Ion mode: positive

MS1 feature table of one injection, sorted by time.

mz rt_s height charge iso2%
999.131 203 3.6e3 - -
726.912 203 3.5e3 2 -
711.867 203 3.1e3 - -
341.131 203 2.9e3 - -
655.954 204 4.7e3 - -
656.155 204 4.3e3 - -
819.687 204 4.3e3 2 -
887.945 204 5.2e3 - -
922.617 204 3.3e3 - -
922.505 204 3.1e3 - -
755.056 204 4.5e3 - -
819.441 204 3.5e3 2 -
991.254 204 2.9e3 - -
655.749 204 2.8e3 - -
656.353 204 2.6e3 - -
922.392 204 2.6e3 3 -
998.941 205 9.6e3 - -
185.022 205 7.6e3 - -
830.348 205 5.1e3 2 -
282.907 205 3.5e3 - -
755.239 205 2.9e3 - -
766.782 205 4.0e3 - -
614.579 206 3.1e3 - -
203.063 206 1.0e4 - -
388.193 206 8.5e3 2 -
805.785 206 6.4e3 - -
887.780 206 3.9e3 - -
805.389 206 1.3e4 - -
805.186 206 1.1e4 1 -
805.586 206 1.0e4 - -
804.983 206 4.9e3 1 -
873.940 206 3.2e3 2 -
805.983 207 3.5e3 - -
615.700 208 3.1e3 - -
615.899 208 2.9e3 - -
703.566 208 3.3e3 - -
219.899 208 3.0e3 - -
869.619 208 2.9e3 - -
555.352 208 2.7e3 - -
229.142 209 3.6e3 - -
720.793 209 3.9e3 2 -
304.248 209 1.1e4 1 -
272.936 209 9.9e3 - -
775.428 209 3.1e3 - -
239.966 210 1.1e4 - -
835.382 210 3.3e3 - -
878.341 210 4.5e3 2 -
577.367 210 3.3e3 - -
331.209 210 9.0e3 1 -
98.984 210 5.2e3 - -
274.968 210 3.2e3 - -
271.916 210 2.8e3 - -
183.079 211 3.8e3 - -
88.022 211 6.3e3 - -
100.112 211 5.6e3 - -
280.096 211 4.9e3 - -
229.142 211 3.4e3 - -
245.917 211 2.6e3 - -
599.379 212 4.0e3 2 -
282.903 212 4.4e3 - -
236.999 212 3.5e3 - -
171.148 213 9.0e3 1 -
620.256 213 3.6e3 2 -
687.132 213 3.6e3 - -
686.933 213 3.3e3 - -
679.854 213 2.6e3 2 -
712.714 213 1.5e4 - -
712.046 213 2.0e4 3 -
621.391 213 4.6e3 2 -
272.933 214 1.0e4 - -
678.572 214 1.6e4 - -
847.963 214 1.6e4 2 -
678.773 214 1.5e4 - -
848.210 214 1.5e4 - -
678.972 214 9.1e3 - -
678.371 214 8.3e3 - -
847.712 214 7.5e3 1 -
648.767 214 7.1e3 2 -
857.697 214 2.9e3 - -
686.559 214 2.7e3 - -
816.595 214 2.7e3 - -
819.741 214 2.7e3 - -
679.174 214 5.5e3 - -
857.450 214 4.1e3 2 -
686.359 214 3.6e3 - -
816.398 214 3.3e3 1 -
686.167 214 3.2e3 - -
983.480 214 2.9e3 - -
629.791 214 2.9e3 2 -
940.119 214 2.7e3 - -
218.977 214 2.7e3 - -
689.876 214 2.7e3 - -
779.402 214 5.6e3 3 -
643.405 215 4.7e3 2 -
274.968 215 3.0e3 - -
209.203 215 3.1e3 - -
613.343 216 1.6e4 2 -
725.846 216 7.0e3 2 -
665.419 216 5.0e3 2 -
736.839 216 3.5e3 1 -
